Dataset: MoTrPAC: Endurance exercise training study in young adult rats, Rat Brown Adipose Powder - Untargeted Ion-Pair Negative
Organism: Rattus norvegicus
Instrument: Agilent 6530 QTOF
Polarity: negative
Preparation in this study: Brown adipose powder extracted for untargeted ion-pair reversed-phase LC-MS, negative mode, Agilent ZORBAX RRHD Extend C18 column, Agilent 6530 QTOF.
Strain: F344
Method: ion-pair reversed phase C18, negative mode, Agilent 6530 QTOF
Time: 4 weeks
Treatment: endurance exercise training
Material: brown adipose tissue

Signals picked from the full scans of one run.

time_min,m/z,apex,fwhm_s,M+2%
13.47,625.030,4.4e3,30,105
13.47,795.046,4.4e3,46,-
13.47,793.049,4.3e3,40,-
13.47,807.046,4.3e3,51,-
13.47,831.051,3.9e3,35,-
13.47,664.042,3.2e3,10,-
13.47,863.063,3.1e3,13,-
13.47,630.035,3.0e3,30,-
13.47,612.033,2.8e3,39,-
13.47,668.033,2.7e3,35,-
13.47,598.035,2.6e3,29,-
13.47,822.056,2.6e3,26,-
13.47,895.060,2.4e3,45,-
13.47,445.006,2.3e3,17,-
13.47,684.239,2.2e3,5,-
13.47,529.066,2.2e3,9,-
13.49,637.024,6.0e3,53,-
13.49,695.032,5.9e3,52,-
13.49,679.032,5.6e3,48,-
13.49,745.034,5.5e3,48,97
13.49,631.026,5.5e3,50,108
13.49,803.046,5.1e3,45,82
13.49,743.039,5.1e3,45,-
13.49,735.040,5.0e3,52,-
13.49,765.042,5.0e3,49,-
13.49,635.026,4.6e3,41,-
13.49,809.044,4.3e3,27,-
13.49,823.048,4.1e3,45,-
13.49,571.022,4.1e3,30,-
13.49,845.051,3.3e3,35,-
13.49,616.034,3.2e3,47,-
13.49,853.055,3.1e3,38,-
13.49,648.040,2.9e3,33,-
13.49,897.056,2.4e3,25,-
13.50,316.921,8.7e3,82,-
13.50,619.025,6.7e3,49,59
13.50,587.020,5.6e3,44,-
13.50,657.031,5.5e3,36,-
13.50,673.035,5.0e3,38,-
13.50,643.032,5.0e3,41,-
13.50,723.039,4.9e3,53,-
13.50,589.021,4.3e3,29,-
13.50,811.051,4.0e3,44,-
13.50,869.057,3.2e3,37,-
13.50,792.050,2.8e3,17,-
13.50,875.064,2.6e3,14,-
13.50,686.037,2.5e3,7,-
13.52,697.038,6.4e3,40,-
13.52,683.033,5.7e3,45,-
13.52,707.035,5.6e3,35,105
13.52,725.037,5.5e3,45,-
13.52,605.018,5.4e3,16,-
13.52,663.028,5.4e3,55,-
13.52,751.041,5.3e3,45,-
13.52,555.016,5.1e3,29,-
13.52,813.049,4.3e3,45,-
13.52,646.032,3.3e3,54,-
13.52,676.043,3.0e3,31,-
13.52,782.047,2.3e3,28,-
13.54,687.029,5.9e3,47,-
13.54,729.037,5.5e3,44,-
13.54,777.040,5.4e3,45,-
13.54,739.039,5.3e3,49,-
13.54,773.043,4.9e3,52,-
13.54,597.027,4.9e3,52,-
13.54,667.030,4.5e3,54,-
13.54,717.039,4.5e3,44,-
13.54,801.047,4.1e3,45,-
13.54,607.024,4.1e3,26,-
13.54,829.056,3.7e3,33,-
13.54,696.037,3.3e3,33,-
13.54,712.045,3.3e3,20,-
13.54,716.039,3.1e3,8,-
13.54,762.054,3.1e3,18,-
13.54,650.030,3.0e3,36,-
13.54,770.051,3.0e3,24,-
13.54,672.046,2.8e3,18,-
13.54,503.013,2.6e3,15,-
13.54,600.024,2.5e3,56,-
13.55,693.034,6.4e3,44,-
13.55,601.023,6.0e3,32,-
13.55,737.037,5.2e3,53,-
13.55,629.029,5.2e3,53,-
13.55,703.038,4.8e3,51,-
13.55,464.302,4.8e3,5,-
13.55,527.297,4.3e3,4,-
13.55,662.038,3.3e3,35,-
13.55,416.276,2.7e3,6,-
13.57,733.038,6.7e3,41,-
13.57,741.040,6.2e3,51,-
13.57,721.039,5.4e3,49,-
13.57,613.026,5.0e3,64,-
13.57,691.034,5.0e3,54,-
13.57,685.030,4.8e3,27,-
13.57,797.049,4.6e3,47,-
13.57,623.017,4.3e3,24,-
13.57,809.052,4.3e3,22,-
13.57,821.048,4.0e3,50,-
13.57,664.032,3.3e3,42,-
13.57,533.008,3.2e3,23,-
13.57,598.030,3.1e3,12,-
13.57,507.006,3.0e3,25,-
13.57,634.033,3.0e3,35,-
13.57,652.038,3.0e3,38,-
13.57,800.055,2.9e3,44,-
13.57,513.010,2.9e3,12,-
13.57,824.062,2.3e3,10,-
13.59,787.046,7.4e3,31,-
13.59,669.027,6.7e3,44,-
13.59,715.037,5.8e3,47,-
13.59,753.042,5.1e3,46,-
13.59,769.044,4.7e3,51,-
13.59,785.051,4.6e3,19,-
13.59,749.040,4.2e3,32,-
13.59,710.043,3.5e3,40,-
13.59,678.041,3.3e3,50,-
13.59,728.041,3.3e3,45,-
13.59,658.042,3.2e3,42,-
13.59,820.054,2.9e3,36,-
13.59,845.065,2.7e3,14,-
13.59,622.030,2.4e3,18,-
13.59,862.068,2.2e3,42,-
13.60,510.129,7.2e3,5,-
13.60,719.034,5.7e3,49,-
13.60,532.111,5.5e3,5,-
13.60,681.028,5.4e3,51,-
13.60,705.036,5.2e3,54,-
13.60,771.043,5.1e3,45,-
13.60,779.047,4.8e3,45,88
13.60,737.046,4.4e3,13,-
13.60,617.086,4.2e3,5,-
13.60,573.009,3.9e3,24,-
13.60,740.045,3.8e3,39,-
13.60,724.044,3.2e3,42,-
13.60,784.056,3.0e3,47,-
13.60,638.032,2.7e3,35,-
13.60,790.051,2.6e3,34,-
13.60,718.050,2.5e3,25,-
13.60,856.062,2.2e3,47,-
13.60,515.020,2.2e3,12,-
13.62,731.034,5.5e3,37,-
13.62,734.044,3.5e3,39,-
13.62,760.043,3.4e3,28,-
13.62,688.037,3.0e3,30,-
13.62,806.051,3.0e3,45,-
13.62,672.039,2.7e3,29,-
13.62,828.061,2.3e3,30,-
13.62,509.007,2.2e3,12,-
13.62,602.023,2.2e3,7,-
13.64,448.173,1.1e4,6,-
13.64,713.031,6.0e3,40,-
13.64,689.036,5.3e3,49,-
13.64,699.031,5.2e3,46,-
13.64,473.267,4.8e3,8,-
13.64,775.043,4.6e3,45,-
13.64,641.022,4.4e3,17,-
13.64,445.199,3.5e3,5,-
13.64,670.038,3.3e3,41,-
13.64,742.045,3.3e3,46,-
13.64,774.050,3.2e3,41,-
13.64,730.047,3.1e3,44,-
13.64,698.040,2.9e3,49,-
13.64,798.055,2.8e3,31,-
13.64,796.050,2.6e3,30,-
13.64,857.065,2.4e3,16,-
13.64,842.065,2.2e3,33,-
13.65,996.741,9.6e3,44,-
13.65,701.031,6.5e3,48,-
13.65,757.042,5.1e3,39,-
13.65,653.027,4.9e3,38,-
13.65,649.022,4.5e3,19,-
13.65,792.045,3.6e3,22,-
13.65,692.042,3.2e3,37,-
13.65,430.291,2.9e3,8,-
13.65,794.054,2.5e3,30,-
13.65,840.056,2.3e3,43,-
13.65,832.060,2.1e3,30,-
13.67,1081.718,9.1e3,44,-
13.67,711.035,5.3e3,50,-
13.67,841.049,3.8e3,46,-
13.67,726.042,3.6e3,43,-
13.67,764.051,3.5e3,9,-
13.67,752.048,3.2e3,35,-
13.67,748.046,3.1e3,50,-
13.67,754.049,3.1e3,47,-
13.67,778.047,3.1e3,46,-
13.67,656.044,3.1e3,18,-
13.67,762.043,3.0e3,19,-
13.67,808.055,2.6e3,38,-
13.67,850.063,2.6e3,30,-
13.67,614.026,2.4e3,12,-
13.70,826.786,1.2e4,71,-
13.70,911.763,1.0e4,47,-
13.70,1166.696,7.2e3,46,-
13.70,362.158,6.3e3,5,-
13.70,694.040,3.4e3,44,-
13.70,766.051,3.3e3,43,-
13.70,716.047,3.2e3,45,-
13.70,359.185,3.2e3,5,-
13.70,746.041,3.0e3,23,-
13.70,630.027,2.9e3,12,-
13.70,776.050,2.8e3,38,-
13.70,756.049,2.8e3,32,-
13.70,816.057,2.7e3,46,-
13.70,644.028,2.6e3,20,-
13.70,782.055,2.5e3,45,-
13.72,661.026,4.3e3,15,-
13.72,609.018,3.8e3,9,-
13.72,744.043,3.1e3,43,-
13.72,804.053,3.0e3,19,-
13.72,732.049,2.5e3,19,-
13.72,652.030,2.3e3,4,-
13.74,531.010,3.0e3,9,-
13.74,786.054,2.9e3,45,-
13.74,498.931,2.7e3,4,-
13.74,680.035,2.6e3,13,-
13.74,525.005,2.2e3,17,-
13.74,521.006,2.2e3,11,-
13.75,537.343,9.6e3,6,-
13.75,868.064,4.9e3,52,-
13.75,615.015,4.0e3,10,-
13.75,685.021,3.9e3,13,-
13.75,700.034,3.4e3,14,-
13.75,720.041,3.3e3,12,-
13.75,585.016,3.2e3,14,-
13.75,696.039,3.2e3,21,-
13.75,770.054,3.0e3,14,-
13.75,824.059,2.3e3,13,-
13.77,401.899,1.2e4,75,-
13.77,768.057,3.4e3,20,-
13.77,555.252,3.3e3,5,-
13.77,702.037,2.9e3,13,-
13.77,764.040,2.8e3,11,-
13.77,62.987,2.6e3,27,-
13.77,664.034,2.5e3,11,-
13.77,593.018,2.5e3,12,-
13.77,855.054,2.5e3,11,-
13.77,559.009,2.4e3,7,-
13.79,1019.703,1.1e4,4,-
13.79,838.543,9.2e3,6,-
13.79,525.343,5.3e3,4,-
13.79,782.479,4.8e3,4,-
13.79,515.314,4.4e3,5,-
13.79,621.362,4.3e3,4,-
13.79,796.496,4.1e3,4,-
13.79,63.993,3.6e3,24,-
13.79,758.047,3.2e3,44,-
13.79,802.059,2.6e3,26,-
13.79,716.033,2.6e3,13,-
13.80,694.030,3.1e3,14,-
13.80,712.411,3.0e3,8,-
13.80,684.029,2.2e3,11,-
13.82,323.186,4.5e3,4,-
13.82,643.018,3.5e3,13,-
13.82,814.056,2.8e3,52,-
13.82,836.057,2.6e3,42,-
13.82,652.019,2.3e3,13,-
13.84,964.268,4.8e3,7,-
13.84,953.045,4.6e3,60,26
13.84,710.037,3.2e3,16,-
13.84,391.289,2.7e3,31,-
13.84,558.326,2.2e3,4,-
13.85,988.268,5.5e3,6,-
13.85,498.292,3.3e3,8,-
13.85,591.009,3.0e3,11,-
13.85,595.001,3.0e3,6,-
13.85,732.032,2.4e3,10,-
13.85,815.047,2.2e3,9,-
13.87,496.304,5.2e3,7,-
13.87,755.036,2.8e3,5,-
13.87,854.061,2.4e3,12,-
13.87,639.019,2.3e3,11,-
13.89,287.121,1.0e4,5,-
13.89,407.278,3.6e3,5,-
13.89,514.360,2.9e3,5,-
13.89,389.308,2.7e3,14,-
13.89,834.059,2.5e3,41,-
13.89,551.325,2.3e3,4,-
13.89,577.006,2.2e3,7,-
13.90,483.151,4.9e3,10,-
13.90,492.258,4.1e3,4,-
13.90,822.056,2.2e3,6,-
13.92,475.284,7.5e3,5,-
13.92,1081.717,7.3e3,13,-
13.92,426.261,4.0e3,5,-
13.92,1038.020,3.6e3,52,-
13.92,473.218,2.7e3,9,-
13.92,619.011,2.4e3,7,-
13.94,467.286,2.2e3,31,-
13.97,231.944,6.5e3,82,-
13.97,1170.059,2.3e3,9,-
13.99,695.003,2.6e3,6,-
14.00,100.930,2.5e3,42,-
14.04,826.754,1.2e4,7,-
14.04,401.320,2.6e3,7,-
14.04,391.270,2.5e3,15,-
14.05,581.240,7.6e3,5,-
14.05,626.288,4.1e3,7,-
14.05,1057.007,2.3e3,7,-
14.05,825.993,2.2e3,10,-
14.07,130.939,1.0e4,50,-
14.07,911.721,1.0e4,25,-
14.07,604.099,5.1e3,10,-
14.07,689.072,3.7e3,7,-
14.07,943.996,3.1e3,18,-
14.07,1187.008,2.6e3,13,-
14.09,519.124,7.4e3,10,-
14.09,682.348,5.5e3,7,-
14.09,774.035,3.2e3,10,-
14.09,984.982,2.5e3,37,-
14.09,698.340,2.2e3,7,-
14.10,1155.000,3.7e3,38,-
14.10,1024.988,2.8e3,25,-
14.12,380.257,5.0e3,9,-
14.12,868.022,4.1e3,25,-
14.12,389.293,4.1e3,11,-
14.12,1052.991,2.9e3,38,-
14.12,1054.994,2.9e3,29,-
14.12,1044.992,2.8e3,30,-
14.12,964.987,2.4e3,40,-
14.12,534.238,2.4e3,5,-
14.12,972.992,2.3e3,14,-
14.14,1028.989,3.5e3,33,-
14.14,494.272,3.0e3,11,-
14.14,970.991,2.3e3,33,-
14.15,1165.000,3.8e3,27,-
14.15,1129.008,3.4e3,16,-
14.15,1094.995,3.3e3,36,-
14.15,1153.000,3.3e3,27,-
14.15,1091.000,3.2e3,13,-
14.15,1040.991,3.1e3,19,-
14.15,1175.014,3.1e3,13,-
14.15,1187.001,3.1e3,30,-
14.15,1103.008,2.7e3,15,-
14.15,1081.001,2.6e3,15,-
14.15,1060.020,2.5e3,9,-
14.15,992.985,2.4e3,38,-
14.15,1044.010,2.2e3,15,-
14.17,741.774,1.2e4,25,-
14.17,1122.975,4.2e3,34,-
14.17,467.264,3.5e3,18,-
14.17,1107.008,3.0e3,15,-
14.17,1191.015,2.9e3,16,-
14.17,1010.989,2.9e3,35,-
14.17,1036.991,2.9e3,33,-
14.17,1061.004,2.8e3,16,-
14.17,1150.020,2.6e3,13,-
14.17,990.004,2.5e3,13,-
14.17,958.005,2.3e3,7,-
14.17,954.987,2.3e3,22,-
14.17,1012.018,2.3e3,8,-
14.19,401.880,1.1e4,21,-
14.19,996.695,1.0e4,24,-
14.19,1166.640,7.1e3,24,-
14.19,1016.253,4.6e3,7,-
14.19,1071.006,3.8e3,15,-
14.19,1110.995,3.8e3,35,-
14.19,1124.989,3.7e3,9,-
14.19,1162.999,3.4e3,30,-
14.19,1127.008,3.4e3,15,-
14.19,1098.996,3.4e3,25,-
14.19,1139.003,3.2e3,10,-
14.19,1074.995,3.2e3,19,-
14.19,1150.995,3.0e3,41,-
14.19,1042.992,2.8e3,36,-
14.19,1184.026,2.6e3,13,-
14.19,1008.991,2.6e3,34,-
14.19,1004.990,2.5e3,31,-
14.19,1132.015,2.5e3,4,-
14.19,988.996,2.2e3,10,-
14.19,998.993,2.2e3,34,-
14.19,958.991,2.2e3,36,-
14.20,1141.001,3.2e3,25,-
14.20,1189.005,3.2e3,39,-
14.20,1125.004,3.1e3,16,-
14.20,1133.000,3.1e3,32,-
14.20,1083.002,3.0e3,16,-
14.20,1068.996,2.8e3,36,-
14.20,1026.995,2.5e3,21,-
14.22,694.924,4.9e3,5,-
14.22,283.123,4.3e3,6,-
14.22,1118.999,3.9e3,29,-
14.22,1166.998,3.6e3,39,-
14.22,1170.999,3.5e3,31,-
14.22,1096.995,3.3e3,37,-
14.22,1177.002,3.1e3,41,-
14.22,1066.994,3.0e3,39,-
14.22,938.986,2.9e3,32,-
14.22,910.963,2.6e3,25,-
14.22,295.122,2.3e3,15,-
14.22,996.986,2.3e3,28,-
14.24,553.276,3.7e3,5,-
14.24,1146.996,3.7e3,30,-
14.24,1197.000,3.3e3,37,-
14.24,1086.999,3.2e3,37,-
14.24,1104.997,3.1e3,31,-
14.24,1038.989,3.0e3,32,-
14.24,1183.002,3.0e3,38,-
14.24,1072.995,3.0e3,29,-
14.25,1156.998,3.6e3,18,-
